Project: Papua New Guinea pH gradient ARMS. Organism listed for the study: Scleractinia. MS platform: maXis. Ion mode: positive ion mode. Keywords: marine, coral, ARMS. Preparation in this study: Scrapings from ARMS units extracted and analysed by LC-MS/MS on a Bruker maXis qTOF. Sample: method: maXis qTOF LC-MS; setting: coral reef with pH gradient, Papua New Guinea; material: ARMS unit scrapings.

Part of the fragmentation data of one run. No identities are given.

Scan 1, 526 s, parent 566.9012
90.9748 | 125 / 158.9635 | 509 / 160.0391 | 66 / 197.0713 | 98 / 216.0738 | 125 / 226.9503 | 1000 /
227.2585 | 44 / 227.9221 | 46 / 227.9566 | 105 / 230.2445 | 49 / 235.1414 | 95 / 262.9159 | 83 /
265.9646 | 76 / 294.8696 | 59 / 294.9346 | 81 / 321.2114 | 73 / 329.1824 | 76 / 357.1595 | 127 /
362.8653 | 105 / 366.8988 | 100 / 377.1826 | 49 / 389.2089 | 76 / 409.8654 | 49 / 431.1799 | 117 /
487.3679 | 66 / 497.1706 | 83 / 499.2629 | 108 / 500.2417 | 64 / 504.5111 | 105 / 552.4742 | 90 /
564.3585 | 132 / 565.2761 | 110

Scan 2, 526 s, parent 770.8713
135.0024 | 117 / 226.9510 | 1000 / 294.9344 | 278 / 296.9401 | 143 / 336.9258 | 96 / 341.2331 | 166 /
362.9243 | 639 / 362.9904 | 107 / 363.9339 | 169 / 380.3433 | 99 / 409.2290 | 112 / 413.2812 | 101 /
430.8246 | 122 / 430.9141 | 327 / 441.1469 | 158 / 451.2193 | 42 / 490.2456 | 140 / 498.8833 | 120 /
499.9168 | 94 / 544.9174 | 148 / 568.0571 | 70 / 587.4785 | 101 / 608.8802 | 78 / 621.8990 | 135 /
632.5004 | 146 / 696.3712 | 117 / 702.8723 | 44 / 703.2258 | 86 / 712.4601 | 70 / 719.8632 | 104 /
767.4925 | 83

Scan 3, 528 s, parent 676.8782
135.0006 | 118 / 200.9551 | 89 / 227.9560 | 80 / 247.8243 | 100 / 265.9576 | 93 / 294.9391 | 100 /
305.1707 | 71 / 333.9490 | 82 / 335.1867 | 87 / 336.9245 | 268 / 337.9397 | 106 / 338.9209 | 100 /
341.2074 | 95 / 362.9273 | 64 / 378.8866 | 66 / 379.9139 | 66 / 391.2232 | 104 / 393.2886 | 67 /
402.9620 | 71 / 404.9150 | 239 / 409.1460 | 69 / 430.9118 | 97 / 435.1330 | 64 / 469.9233 | 66 /
472.9071 | 188 / 477.2254 | 73 / 540.8831 | 193 / 594.3214 | 86 / 607.1844 | 64 / 633.1085 | 73 /
637.0707 | 84 / 644.8755 | 93 / 661.4617 | 91 / 673.4290 | 97 / 675.2676 | 1000 / 675.3409 | 107

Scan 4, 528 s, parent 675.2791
129.9794 | 183 / 158.9638 | 157 / 200.9564 | 1000 / 226.9523 | 371 / 268.9421 | 227 / 273.8911 | 148 /
291.2216 | 275 / 305.2018 | 227 / 306.1099 | 240 / 326.1931 | 236 / 331.9116 | 166 / 333.3853 | 201 /
333.9561 | 231 / 336.9283 | 821 / 336.9689 | 231 / 337.9321 | 210 / 388.2055 | 170 / 404.9048 | 367 /
407.1401 | 747 / 408.1456 | 197 / 409.1658 | 253 / 430.9208 | 170 / 439.2274 | 162 / 472.8915 | 175 /
473.9005 | 231 / 476.8816 | 153 / 485.2539 | 249 / 493.1597 | 157 / 510.8933 | 231 / 537.3726 | 175 /
540.3617 | 153 / 573.1265 | 144 / 633.2582 | 231 / 659.6147 | 144 / 671.4903 | 148 / 673.4979 | 157

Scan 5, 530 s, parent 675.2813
129.9848 | 126 / 158.9635 | 160 / 200.9529 | 536 / 221.1174 | 160 / 226.9439 | 140 / 242.9509 | 150 /
264.9221 | 119 / 268.9234 | 215 / 277.1743 | 174 / 320.8480 | 150 / 334.3010 | 143 / 336.9341 | 741 /
338.9274 | 157 / 346.1690 | 136 / 354.8954 | 123 / 362.9946 | 123 / 366.1410 | 140 / 382.9369 | 123 /
391.2300 | 188 / 391.2615 | 147 / 404.9182 | 242 / 407.1470 | 239 / 407.2229 | 160 / 419.2913 | 188 /
424.1876 | 140 / 430.9053 | 222 / 447.9451 | 123 / 469.1890 | 123 / 515.9022 | 150 / 522.2367 | 167 /
537.2563 | 154 / 539.2648 | 147 / 647.7578 | 184 / 671.4221 | 119 / 673.5187 | 171 / 675.2748 | 1000

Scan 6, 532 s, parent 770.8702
144.9303 | 113 / 158.9611 | 144 / 184.0732 | 130 / 186.0740 | 168 / 200.9521 | 116 / 226.9505 | 1000 /
264.9247 | 152 / 265.9688 | 116 / 273.1376 | 108 / 282.0840 | 135 / 294.9421 | 152 / 362.9262 | 718 /
367.3350 | 124 / 377.2305 | 127 / 395.2330 | 144 / 398.9013 | 138 / 404.9119 | 174 / 409.2306 | 155 /
430.9167 | 453 / 432.9190 | 108 / 438.3398 | 146 / 446.9108 | 199 / 449.3628 | 119 / 472.9093 | 119 /
530.8648 | 122 / 548.2324 | 130 / 556.3471 | 138 / 567.3101 | 108 / 568.8612 | 171 / 603.4094 | 171 /
608.2487 | 130 / 639.2980 | 138 / 665.4141 | 163 / 707.4147 | 133 / 733.4927 | 152 / 733.5790 | 146

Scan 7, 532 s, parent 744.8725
128.0648 | 470 / 184.0705 | 283 / 200.9515 | 970 / 226.9514 | 769 / 227.9500 | 358 / 265.9583 | 440 /
268.9307 | 351 / 310.9273 | 343 / 311.2888 | 396 / 336.9312 | 1000 / 362.9288 | 485 / 365.1982 | 343 /
366.9002 | 463 / 368.2090 | 366 / 378.7937 | 283 / 379.9373 | 470 / 384.9463 | 328 / 385.2393 | 366 /
403.9535 | 299 / 404.9146 | 560 / 472.8920 | 373 / 472.9223 | 679 / 535.0412 | 410 / 537.2578 | 351 /
544.3204 | 299 / 546.2072 | 493 / 596.8325 | 291 / 609.4622 | 313 / 638.2971 | 351 / 673.9222 | 299 /
675.2300 | 537 / 679.4254 | 291 / 718.8624 | 358 / 719.0972 | 366 / 741.4700 | 366 / 742.4854 | 545

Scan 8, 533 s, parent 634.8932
147.1139 | 96 / 151.0699 | 119 / 158.9616 | 293 / 159.9641 | 62 / 177.1646 | 106 / 200.9548 | 54 /
206.1251 | 62 / 226.9507 | 1000 / 227.9543 | 106 / 238.9262 | 91 / 257.0731 | 152 / 262.9458 | 37 /
294.9457 | 67 / 296.9960 | 143 / 304.9203 | 98 / 305.2227 | 89 / 311.9245 | 106 / 334.1671 | 96 /
362.8558 | 94 / 362.9184 | 222 / 363.9401 | 106 / 365.3044 | 46 / 366.8962 | 64 / 386.9205 | 60 /
388.9550 | 37 / 430.9208 | 56 / 431.1689 | 100 / 499.9095 | 94 / 510.8619 | 44 / 517.3315 | 112 /
567.2575 | 104 / 568.2866 | 73 / 591.2635 | 73 / 632.4073 | 73 / 632.4974 | 69

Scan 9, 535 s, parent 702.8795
158.9626 | 357 / 159.9663 | 135 / 184.0755 | 126 / 184.9108 | 96 / 226.9491 | 1000 / 243.9354 | 114 /
259.1158 | 117 / 265.9520 | 110 / 289.9321 | 78 / 294.9369 | 281 / 295.0547 | 78 / 295.9476 | 146 /
329.2335 | 112 / 351.2085 | 126 / 355.2557 | 92 / 362.8621 | 94 / 362.9247 | 520 / 363.9206 | 119 /
365.1441 | 112 / 365.2849 | 119 / 366.1945 | 117 / 377.2486 | 112 / 404.9291 | 165 / 430.9083 | 194 /
431.9124 | 114 / 501.2267 | 124 / 525.2339 | 92 / 531.2673 | 146 / 550.3908 | 108 / 556.8671 | 98 /
564.3311 | 96 / 597.2980 | 98 / 622.8981 | 188 / 632.4964 | 94 / 638.2906 | 101 / 701.3336 | 96

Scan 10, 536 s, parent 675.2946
128.9598 | 154 / 144.0708 | 135 / 158.9659 | 121 / 197.9689 | 117 / 200.9493 | 1000 / 226.9458 | 238 /
227.9459 | 105 / 265.9611 | 196 / 267.9641 | 107 / 286.9063 | 107 / 315.9113 | 110 / 336.9307 | 720 /
337.9284 | 107 / 339.2638 | 105 / 349.2708 | 110 / 364.2424 | 110 / 365.2915 | 133 / 367.3065 | 103 /
369.8971 | 117 / 399.1259 | 145 / 401.9180 | 107 / 404.9214 | 145 / 436.1612 | 112 / 514.8790 | 100 /
556.2599 | 100 / 573.2576 | 114 / 584.2360 | 103 / 587.2631 | 303 / 588.2649 | 277 / 589.2579 | 100 /
590.2935 | 142 / 616.2643 | 130 / 643.2547 | 177 / 673.2592 | 119 / 673.3226 | 156 / 673.5056 | 114

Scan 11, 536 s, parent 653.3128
158.9638 | 236 / 183.1042 | 357 / 187.1143 | 276 / 200.9519 | 332 / 226.9507 | 1000 / 228.9506 | 236 /
242.9225 | 266 / 242.9535 | 206 / 243.9345 | 261 / 259.9487 | 206 / 296.1249 | 392 / 310.9174 | 312 /
311.9197 | 317 / 341.1580 | 286 / 362.9104 | 236 / 377.2170 | 261 / 378.9032 | 246 / 380.8437 | 281 /
462.2046 | 201 / 465.2131 | 241 / 561.2512 | 201 / 565.2816 | 322 / 566.2864 | 774 / 567.3032 | 618 /
568.2929 | 231 / 578.3293 | 251 / 585.2562 | 317 / 590.4531 | 286 / 614.3425 | 352 / 621.2531 | 241 /
622.2724 | 206 / 625.2878 | 216 / 626.3008 | 261 / 634.4783 | 251 / 650.4945 | 251 / 651.3323 | 241

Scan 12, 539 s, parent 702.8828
84.9927 | 104 / 97.0384 | 152 / 158.9641 | 140 / 184.0695 | 114 / 226.9497 | 1000 / 227.9501 | 188 /
228.9505 | 95 / 263.2319 | 86 / 294.9359 | 240 / 298.8778 | 195 / 329.2384 | 152 / 330.2427 | 176 /
336.9143 | 116 / 337.9343 | 116 / 338.1868 | 78 / 362.9236 | 371 / 363.7259 | 109 / 381.9124 | 150 /
397.2632 | 112 / 401.2438 | 88 / 430.9113 | 271 / 439.2046 | 86 / 458.1273 | 147 / 465.2215 | 88 /
501.1806 | 90 / 501.3544 | 83 / 502.3575 | 116 / 584.3416 | 81 / 602.2286 | 93 / 623.5668 | 81 /
634.4680 | 109 / 637.2583 | 83 / 638.2786 | 88 / 659.2745 | 112 / 672.3128 | 112 / 675.2367 | 102

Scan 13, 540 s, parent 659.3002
158.9632 | 643 / 216.9288 | 548 / 226.0629 | 1000 / 226.9529 | 479 / 243.9474 | 658 / 251.9035 | 671 /
267.1179 | 630 / 279.2121 | 658 / 287.1965 | 904 / 305.2251 | 534 / 320.8654 | 452 / 329.2436 | 507 /
330.3351 | 740 / 333.2207 | 643 / 336.9233 | 767 / 375.9312 | 370 / 413.2324 | 603 / 457.1911 | 493 /
465.2907 | 658 / 470.1285 | 630 / 487.3193 | 603 / 505.4227 | 808 / 513.4363 | 534 / 520.2502 | 658 /
527.1990 | 835 / 542.2213 | 548 / 544.2484 | 452 / 575.2085 | 479 / 591.3775 | 712 / 602.2682 | 561 /
617.1779 | 726 / 628.2691 | 589 / 629.2732 | 438 / 632.4450 | 520 / 657.2736 | 630 / 657.5185 | 383

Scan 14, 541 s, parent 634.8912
90.9766 | 85 / 158.9619 | 111 / 200.9512 | 81 / 226.9485 | 1000 / 227.9527 | 96 / 233.1861 | 87 /
262.8835 | 65 / 268.9491 | 70 / 299.1947 | 62 / 302.2491 | 81 / 327.2280 | 74 / 329.2442 | 419 /
330.2425 | 85 / 331.2581 | 63 / 337.1010 | 104 / 339.2714 | 81 / 356.2121 | 59 / 362.9280 | 59 /
391.1822 | 66 / 397.2200 | 66 / 437.8422 | 74 / 439.2050 | 74 / 441.7990 | 79 / 465.2091 | 74 /
518.3409 | 78 / 545.2596 | 207 / 546.2792 | 51 / 563.2629 | 71 / 573.2437 | 57 / 591.1452 | 57 /
593.3925 | 66 / 599.8726 | 57 / 605.2723 | 101 / 632.4522 | 70 / 633.1516 | 109 / 633.3011 | 87

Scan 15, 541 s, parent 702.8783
131.0817 | 170 / 158.9557 | 96 / 226.9478 | 1000 / 226.9791 | 164 / 294.9325 | 430 / 295.9470 | 93 /
301.0842 | 111 / 325.1002 | 108 / 329.2440 | 204 / 330.2485 | 99 / 336.9439 | 158 / 352.9218 | 111 /
356.0957 | 105 / 362.9322 | 102 / 374.2699 | 152 / 398.2321 | 149 / 415.2861 | 96 / 425.3355 | 105 /
430.1719 | 115 / 430.8946 | 115 / 430.9277 | 108 / 432.8965 | 170 / 455.1890 | 124 / 465.2048 | 142 /
467.8786 | 198 / 483.1502 | 152 / 552.1232 | 102 / 557.2040 | 136 / 623.2643 | 130 / 633.3062 | 155 /
637.2791 | 180 / 665.4575 | 136 / 674.2582 | 124 / 691.6469 | 102 / 699.3571 | 146 / 700.4785 | 142

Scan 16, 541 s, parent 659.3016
158.9641 | 677 / 164.9196 | 505 / 200.9469 | 408 / 221.1908 | 527 / 226.0627 | 516 / 226.9553 | 1000 /
298.9088 | 613 / 303.1422 | 462 / 314.1556 | 495 / 320.2843 | 323 / 320.8658 | 408 / 321.0898 | 419 /
329.2430 | 452 / 336.9363 | 624 / 359.2081 | 624 / 362.9255 | 441 / 364.3259 | 484 / 382.9321 | 430 /
426.1975 | 527 / 510.1897 | 538 / 515.2368 | 462 / 521.2490 | 570 / 528.2095 | 312 / 535.3470 | 355 /
543.9601 | 495 / 589.4233 | 559 / 599.2971 | 527 / 617.4099 | 462 / 628.2899 | 366 / 629.2755 | 473 /
655.4294 | 548 / 656.4193 | 344 / 656.5488 | 473 / 656.7119 | 344 / 657.3853 | 398 / 657.4450 | 387

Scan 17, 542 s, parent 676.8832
184.0668 | 135 / 200.9423 | 135 / 226.9534 | 307 / 227.9500 | 207 / 247.1281 | 107 / 268.9652 | 107 /
303.9432 | 141 / 309.0230 | 176 / 320.3163 | 198 / 330.2227 | 132 / 336.9242 | 1000 / 337.9198 | 147 /
339.9790 | 191 / 352.8954 | 132 / 359.9213 | 138 / 381.2943 | 198 / 401.9299 | 141 / 402.9360 | 132 /
404.9117 | 928 / 408.7093 | 129 / 411.1230 | 129 / 430.9356 | 119 / 434.0771 | 113 / 458.4001 | 135 /
472.9004 | 376 / 473.8942 | 147 / 513.3412 | 154 / 538.2658 | 116 / 542.8142 | 166 / 543.2966 | 110 /
565.2328 | 110 / 582.8686 | 179 / 605.3585 | 132 / 610.5208 | 113 / 675.1645 | 110 / 676.8773 | 135

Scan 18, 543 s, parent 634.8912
158.9648 | 228 / 164.9181 | 72 / 199.1044 | 76 / 223.0861 | 51 / 226.9509 | 1000 / 227.9501 | 182 /
228.9563 | 66 / 235.9105 | 61 / 252.8769 | 54 / 260.1025 | 79 / 294.8690 | 57 / 294.9327 | 72 /
303.7070 | 57 / 306.8993 | 72 / 310.2730 | 66 / 313.1754 | 107 / 317.0404 | 71 / 337.1918 | 76 /
337.2174 | 61 / 343.8427 | 82 / 352.9324 | 57 / 362.9228 | 159 / 397.2510 | 103 / 430.9264 | 79 /
432.1548 | 67 / 484.8701 | 51 / 505.2742 | 85 / 555.2927 | 56 / 605.2797 | 66 / 619.4781 | 72 /
631.2576 | 62 / 632.4562 | 69 / 633.1532 | 112 / 633.2350 | 64 / 633.2800 | 57 / 633.3766 | 79

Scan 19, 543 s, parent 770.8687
226.9486 | 1000 / 228.9594 | 91 / 229.2726 | 47 / 239.2327 | 98 / 277.1701 | 81 / 294.9368 | 81 /
295.9465 | 89 / 303.1558 | 81 / 352.8913 | 123 / 362.9234 | 164 / 373.2266 | 79 / 379.9078 | 87 /
426.9823 | 72 / 429.9772 | 53 / 430.9148 | 123 / 431.9149 | 51 / 445.3149 | 49 / 449.3305 | 51 /
454.8401 | 68 / 465.2255 | 79 / 496.8279 | 79 / 498.8928 | 187 / 498.9239 | 55 / 499.1417 | 62 /
560.8782 | 47 / 566.8754 | 55 / 566.9464 | 66 / 567.1550 | 66 / 596.3768 | 95 / 598.9263 | 87 /
620.5286 | 83 / 625.0433 | 85 / 637.2780 | 68 / 702.8655 | 59 / 737.4553 | 79 / 768.5552 | 110

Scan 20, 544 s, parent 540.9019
118.0954 | 187 / 135.0023 | 176 / 200.9508 | 1000 / 226.9589 | 157 / 235.1350 | 95 / 244.9118 | 106 /
255.2405 | 122 / 265.9611 | 84 / 268.9323 | 122 / 270.9731 | 89 / 318.7795 | 122 / 336.9265 | 602 /
339.1649 | 144 / 395.3260 | 84 / 404.9039 | 125 / 447.9105 | 84 / 461.1527 | 103 / 472.8897 | 65 /
473.1061 | 114 / 473.2360 | 138 / 510.3157 | 176 / 538.5825 | 111 / 539.2601 | 117 / 539.3654 | 122

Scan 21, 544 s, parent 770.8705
158.9602 | 460 / 184.0723 | 135 / 200.9506 | 144 / 226.9507 | 917 / 294.9357 | 230 / 328.1826 | 112 /
339.1466 | 155 / 352.9142 | 101 / 362.8877 | 149 / 362.9243 | 1000 / 362.9825 | 115 / 364.9227 | 129 /
405.9179 | 112 / 430.1305 | 161 / 430.9146 | 759 / 431.9113 | 118 / 440.1104 | 80 / 447.9442 | 83 /
465.2390 | 155 / 478.2454 | 115 / 495.9106 | 98 / 498.8916 | 121 / 509.3585 | 101 / 540.9011 | 83 /
568.2368 | 106 / 572.8575 | 95 / 620.1328 | 98 / 634.4934 | 121 / 702.9033 | 147 / 704.8252 | 98 /
704.9467 | 101 / 707.2948 | 141 / 711.7850 | 170 / 753.4038 | 124 / 767.4255 | 118 / 768.4789 | 92

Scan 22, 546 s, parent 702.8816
158.9604 | 512 / 200.9512 | 83 / 204.0950 | 88 / 226.9501 | 1000 / 227.1204 | 47 / 227.9490 | 68 /
277.1805 | 103 / 293.1563 | 90 / 294.9335 | 96 / 338.9195 | 97 / 362.9262 | 478 / 374.0196 | 114 /
383.2284 | 115 / 385.1945 | 54 / 404.2677 | 103 / 410.8771 | 72 / 415.8419 | 67 / 430.8429 | 79 /
430.9088 | 292 / 431.0846 | 106 / 431.9114 | 108 / 498.9113 | 70 / 502.8577 | 58 / 538.3908 | 50 /
558.8636 | 70 / 572.8434 | 72 / 619.3701 | 92 / 619.8853 | 61 / 631.4393 | 72 / 633.5865 | 52 /
635.4766 | 68 / 637.2767 | 65 / 641.0929 | 99 / 660.2770 | 76 / 683.4279 | 56 / 700.4756 | 97

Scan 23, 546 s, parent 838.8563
142.9384 | 115 / 158.9622 | 162 / 181.1436 | 74 / 184.0696 | 159 / 203.1720 | 79 / 209.1153 | 197 /
226.9485 | 477 / 294.9323 | 164 / 296.9373 | 74 / 298.0219 | 101 / 336.9293 | 88 / 362.9253 | 400 /
364.9362 | 156 / 366.4413 | 107 / 393.2791 | 110 / 430.9116 | 1000 / 431.9106 | 85 / 434.8821 | 131 /
438.1879 | 85 / 439.2926 | 93 / 440.8917 | 90 / 455.3715 | 126 / 473.9118 | 126 / 498.8986 | 159 /
499.8987 | 123 / 529.8724 | 82 / 547.1168 | 142 / 566.8840 | 107 / 634.4937 | 85 / 634.8747 | 184 /
646.8655 | 85 / 702.5764 | 115 / 702.8402 | 88 / 702.8824 | 88 / 709.8061 | 145 / 779.1584 | 82

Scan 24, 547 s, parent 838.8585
158.9832 | 178 / 173.0764 | 187 / 226.9480 | 695 / 227.9548 | 162 / 231.0512 | 159 / 265.9642 | 215 /
268.0813 | 150 / 294.9374 | 230 / 297.1325 | 140 / 362.9253 | 424 / 362.9671 | 137 / 363.9232 | 128 /
394.2875 | 118 / 404.9202 | 131 / 408.1743 | 156 / 422.3563 | 134 / 430.9156 | 1000 / 430.9892 | 168 /
466.8155 | 171 / 472.9025 | 159 / 478.8939 | 137 / 498.8976 | 433 / 564.3624 | 156 / 566.8950 | 184 /
591.4495 | 137 / 608.8547 | 150 / 628.8559 | 171 / 634.8691 | 268 / 635.8875 | 150 / 644.4780 | 143 /
703.8741 | 159 / 704.4656 | 150 / 726.3376 | 150 / 745.3350 | 128 / 828.8278 | 196 / 836.4852 | 181

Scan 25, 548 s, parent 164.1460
105.0568 | 189 / 106.0627 | 156 / 106.0771 | 189 / 107.0488 | 166 / 119.0703 | 182 / 120.0814 | 280 /
132.0858 | 173 / 134.0953 | 586 / 135.1017 | 1000 / 136.1003 | 179 / 146.9778 | 88 / 147.0912 | 199 /
147.1806 | 75 / 148.1081 | 205 / 149.1233 | 339 / 164.1420 | 134

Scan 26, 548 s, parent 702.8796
158.9653 | 150 / 164.9960 | 103 / 177.1609 | 119 / 226.9496 | 1000 / 227.9523 | 136 / 228.9531 | 91 /
277.2594 | 123 / 291.1927 | 97 / 294.9362 | 197 / 321.2069 | 91 / 321.7564 | 72 / 338.1753 | 95 /
360.9219 | 78 / 362.8528 | 58 / 362.9262 | 346 / 364.9381 | 82 / 393.3057 | 70 / 420.8967 | 74 /
430.9135 | 105 / 431.9164 | 105 / 434.8894 | 56 / 435.3239 | 97 / 465.3496 | 54 / 471.2063 | 107 /
497.2401 | 80 / 498.8790 | 68 / 500.8546 | 68 / 555.4564 | 64 / 557.9216 | 78 / 565.3075 | 89 /
601.5685 | 60 / 624.8537 | 86 / 633.3546 | 91 / 638.8660 | 80 / 657.0015 | 84 / 661.2270 | 60

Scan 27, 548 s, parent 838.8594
158.9613 | 112 / 226.9488 | 385 / 227.9522 | 104 / 247.1965 | 108 / 262.1831 | 108 / 265.9638 | 85 /
294.9381 | 104 / 336.9467 | 97 / 362.9286 | 1000 / 363.9196 | 192 / 418.8781 | 74 / 421.2684 | 76 /
429.4777 | 78 / 430.9061 | 771 / 431.0257 | 120 / 431.9019 | 120 / 431.9299 | 106 / 446.4744 | 89 /
454.1736 | 102 / 465.2895 | 74 / 471.3968 | 89 / 494.2977 | 85 / 498.8884 | 214 / 499.9331 | 99 /
503.0975 | 74 / 511.9209 | 89 / 518.4891 | 72 / 566.6806 | 78 / 566.8834 | 133 / 588.8233 | 72 /
634.8430 | 120 / 634.8859 | 78 / 777.7850 | 89 / 803.0692 | 82 / 814.8542 | 78 / 835.6875 | 87

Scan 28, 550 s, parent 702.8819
158.9652 | 84 / 159.9604 | 110 / 226.9485 | 1000 / 227.9543 | 76 / 230.0746 | 89 / 294.9352 | 199 /
295.9460 | 65 / 311.9248 | 117 / 336.9172 | 93 / 352.9319 | 123 / 362.8753 | 125 / 362.9193 | 162 /
362.9777 | 130 / 363.9225 | 74 / 365.1270 | 128 / 365.2981 | 97 / 366.9030 | 95 / 409.1551 | 121 /
416.8843 | 84 / 420.8883 | 87 / 430.9132 | 201 / 431.9060 | 82 / 432.2162 | 113 / 437.1873 | 102 /
438.5032 | 82 / 451.8816 | 63 / 464.8986 | 89 / 474.2094 | 102 / 474.3394 | 89 / 485.2463 | 67 /
498.8831 | 134 / 541.8674 | 63 / 547.2827 | 65 / 596.8426 | 67 / 648.3779 | 71 / 699.5285 | 74

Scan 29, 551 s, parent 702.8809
129.9828 | 85 / 162.0485 | 92 / 200.9558 | 82 / 226.9493 | 1000 / 227.9511 | 78 / 239.9527 | 87 /
262.1082 | 72 / 265.9533 | 77 / 294.9355 | 145 / 313.1320 | 89 / 316.1893 | 87 / 329.1303 | 82 /
334.1969 | 68 / 337.0956 | 109 / 337.9219 | 87 / 360.3234 | 90 / 362.2493 | 104 / 362.3326 | 84 /
362.9285 | 258 / 363.3329 | 94 / 397.9361 | 70 / 409.2629 | 72 / 430.2109 | 68 / 430.9066 | 114 /
432.9149 | 80 / 446.9064 | 68 / 466.2374 | 106 / 481.2072 | 84 / 485.9207 | 68 / 500.8488 | 80 /
514.8822 | 77 / 566.8780 | 89 / 567.3188 | 82 / 616.8137 | 75 / 658.9600 | 84 / 683.3931 | 82

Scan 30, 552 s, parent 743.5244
200.9516 | 561 / 205.0760 | 122 / 247.2114 | 174 / 264.9287 | 183 / 265.9521 | 149 / 268.9411 | 180 /
276.9240 | 152 / 336.9280 | 1000 / 337.9247 | 137 / 362.9256 | 134 / 371.1634 | 146 / 380.9312 | 125 /
385.2238 | 159 / 403.3058 | 113 / 404.9123 | 171 / 405.9440 | 137 / 430.9254 | 116 / 447.8957 | 122 /
469.9059 | 134 / 472.8902 | 271 / 474.9281 | 125 / 514.8846 | 146 / 515.9078 | 253 / 530.8643 | 140 /
540.8938 | 134 / 608.0470 | 125 / 608.8718 | 143 / 614.4238 | 168 / 637.3309 | 131 / 641.0190 | 119 /
641.8305 | 113 / 651.8677 | 250 / 653.2556 | 165 / 656.8058 | 137 / 724.1960 | 125 / 741.4838 | 149

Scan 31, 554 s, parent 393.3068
120.9056 | 65 / 121.0265 | 114 / 149.0216 | 1000 / 149.1042 | 33 / 150.0251 | 275 / 150.0632 | 100 /
167.0357 | 94 / 177.0712 | 94 / 219.0855 | 41 / 233.0340 | 128 / 247.2377 | 100 / 274.8329 | 106 /
281.1671 | 191 / 282.1728 | 83 / 391.1702 | 41

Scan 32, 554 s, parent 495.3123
158.9618 | 1000 / 161.0829 | 152 / 200.9478 | 209 / 216.9081 | 188 / 216.9697 | 152 / 226.9517 | 955 /
227.2733 | 98 / 242.9473 | 160 / 324.1677 | 229 / 347.1910 | 188 / 357.2720 | 131 / 358.1641 | 188 /
428.2297 | 107 / 493.3080 | 147 / 493.3743 | 180

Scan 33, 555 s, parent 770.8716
137.0565 | 132 / 158.9628 | 126 / 184.0696 | 97 / 185.0700 | 103 / 226.9506 | 595 / 227.9596 | 166 /
247.1313 | 97 / 291.2715 | 116 / 294.9355 | 389 / 326.8967 | 95 / 329.2398 | 118 / 347.1910 | 116 /
362.9226 | 1000 / 363.9317 | 284 / 378.1918 | 100 / 379.2762 | 129 / 381.3566 | 103 / 387.8982 | 111 /
393.2868 | 121 / 395.3141 | 97 / 398.3828 | 121 / 413.2702 | 484 / 414.2711 | 466 / 430.9167 | 400 /
432.9128 | 97 / 433.4679 | 100 / 433.9072 | 140 / 437.0511 | 111 / 472.8984 | 116 / 566.8799 | 111 /
596.3873 | 121 / 618.9044 | 140 / 627.5294 | 121 / 637.2771 | 108 / 650.8601 | 137 / 701.4688 | 116

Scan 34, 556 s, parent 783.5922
200.9517 | 87 / 294.9385 | 110 / 308.8841 | 94 / 336.9295 | 98 / 359.2243 | 89 / 362.9380 | 94 /
368.8845 | 164 / 378.9158 | 297 / 393.2963 | 1000 / 394.3022 | 427 / 395.3192 | 94 / 399.8789 | 116 /
404.9212 | 94 / 409.2781 | 112 / 413.2665 | 984 / 414.2706 | 201 / 415.2679 | 119 / 440.1617 | 89 /
447.8991 | 139 / 531.8730 | 89 / 540.8979 | 119 / 552.4098 | 89 / 575.4772 | 121 / 577.1064 | 112 /
582.3054 | 114 / 596.8702 | 98 / 605.9090 | 137 / 646.8013 | 121 / 658.7811 | 96 / 660.1253 | 100 /
662.3002 | 114 / 676.8638 | 96 / 683.2258 | 98 / 692.8372 | 96 / 781.0614 | 148 / 783.5831 | 153

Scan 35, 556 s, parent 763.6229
158.9650 | 150 / 179.0981 | 126 / 189.0853 | 134 / 200.9485 | 128 / 226.9480 | 451 / 227.9616 | 109 /
243.9417 | 134 / 265.1575 | 148 / 294.9454 | 104 / 336.9248 | 227 / 352.9003 | 224 / 353.9267 | 178 /
354.8935 | 142 / 357.9203 | 126 / 373.1819 | 112 / 393.2287 | 139 / 393.2985 | 1000 / 393.3631 | 142 /
394.2984 | 541 / 395.2865 | 120 / 396.0120 | 104 / 404.9072 | 137 / 430.9080 | 112 / 463.8547 | 117 /
472.8564 | 139 / 472.8969 | 123 / 488.8567 | 134 / 489.8940 | 175 / 522.3190 | 134 / 556.9047 | 169 /
577.3598 | 107 / 630.5010 | 145 / 660.4781 | 112 / 694.8397 | 123 / 704.5102 | 142 / 760.4747 | 137

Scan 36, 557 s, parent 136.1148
44.9421 | 115 / 93.0615 | 105 / 94.0663 | 85 / 103.0334 | 107 / 103.0556 | 51 / 104.0601 | 133 /
106.0654 | 96 / 107.0732 | 109 / 117.0556 | 56 / 118.0614 | 116 / 120.0813 | 638 / 120.1047 | 107 /
121.0881 | 1000 / 122.0916 | 156 / 122.8729 | 118 / 123.0760 | 96 / 134.0972 | 284 / 136.1115 | 418

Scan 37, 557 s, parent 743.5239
197.9807 | 311 / 200.9514 | 866 / 226.9469 | 855 / 227.9556 | 289 / 257.1494 | 239 / 264.9307 | 322 /
265.9562 | 355 / 293.1707 | 355 / 299.1954 | 228 / 310.9196 | 300 / 336.9290 | 1000 / 337.9318 | 244 /
362.9304 | 406 / 377.3148 | 267 / 382.3377 | 217 / 385.2697 | 406 / 400.8984 | 222 / 403.3054 | 239 /
404.9147 | 789 / 405.9351 | 233 / 406.2078 | 333 / 409.1533 | 233 / 446.8972 | 239 / 447.8991 | 250 /
448.9527 | 233 / 472.9051 | 689 / 475.6606 | 233 / 514.8771 | 300 / 535.2657 | 344 / 616.4379 | 239 /
635.2524 | 228 / 643.3063 | 239 / 650.8314 | 294 / 736.5128 | 239 / 741.4997 | 428 / 741.6202 | 244

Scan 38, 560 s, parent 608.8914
158.9712 | 191 / 161.0148 | 153 / 200.9507 | 1000 / 226.9474 | 410 / 251.1270 | 153 / 268.9373 | 266 /
295.1292 | 142 / 306.8962 | 110 / 312.9399 | 113 / 336.9290 | 988 / 362.9321 | 156 / 393.3066 | 101 /
404.9115 | 410 / 404.9613 | 171 / 405.9099 | 133 / 406.9692 | 142 / 430.9193 | 147 / 446.9045 | 150 /
446.9340 | 127 / 457.8465 | 153 / 467.8613 | 145 / 469.9299 | 116 / 471.2639 | 159 / 472.7254 | 171 /
472.8982 | 173 / 498.8757 | 116 / 521.3356 | 110 / 523.2869 | 104 / 524.2798 | 150 / 549.2555 | 116 /
560.5868 | 133 / 592.4764 | 113 / 605.4225 | 136 / 607.2112 | 104 / 607.2455 | 142 / 607.3814 | 118

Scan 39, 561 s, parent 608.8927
133.9845 | 104 / 144.9344 | 135 / 158.9596 | 94 / 184.9753 | 125 / 200.9501 | 1000 / 201.9511 | 80 /
223.0983 | 84 / 226.9533 | 86 / 237.1444 | 59 / 237.9634 | 86 / 242.9350 | 109 / 265.9630 | 76 /
268.9033 | 64 / 268.9392 | 150 / 269.2298 | 64 / 298.0563 | 102 / 299.0604 | 72 / 305.2389 | 107 /
310.9302 | 141 / 320.8617 | 117 / 336.9212 | 115 / 338.9304 | 94 / 362.9333 | 78 / 378.9198 | 53 /
379.9161 | 64 / 397.2040 | 49 / 401.8463 | 92 / 407.2985 | 61 / 434.8862 | 82 / 446.9129 | 55 /
511.3324 | 62 / 519.2746 | 68 / 540.4384 | 43 / 605.4519 | 53 / 606.4611 | 64 / 607.3912 | 64

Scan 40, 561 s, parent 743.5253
90.9747 | 164 / 158.9695 | 217 / 184.1911 | 84 / 200.9501 | 545 / 226.9492 | 591 / 265.9713 | 173 /
273.8078 | 114 / 285.8657 | 183 / 295.9401 | 139 / 332.9009 | 139 / 336.9229 | 1000 / 337.9301 | 167 /
338.9304 | 152 / 353.2882 | 145 / 401.9492 | 173 / 404.9149 | 269 / 405.9142 | 164 / 406.9572 | 152 /
465.3593 | 133 / 472.9196 | 241 / 473.8425 | 105 / 483.2944 | 108 / 540.8826 | 161 / 541.7995 | 84 /
567.2458 | 145 / 612.8887 | 99 / 618.5827 | 102 / 629.2706 | 118 / 664.3591 | 121 / 673.4490 | 127 /
686.6260 | 108 / 708.8095 | 108 / 730.8937 | 127 / 740.4806 | 114 / 741.4525 | 108 / 741.6423 | 124
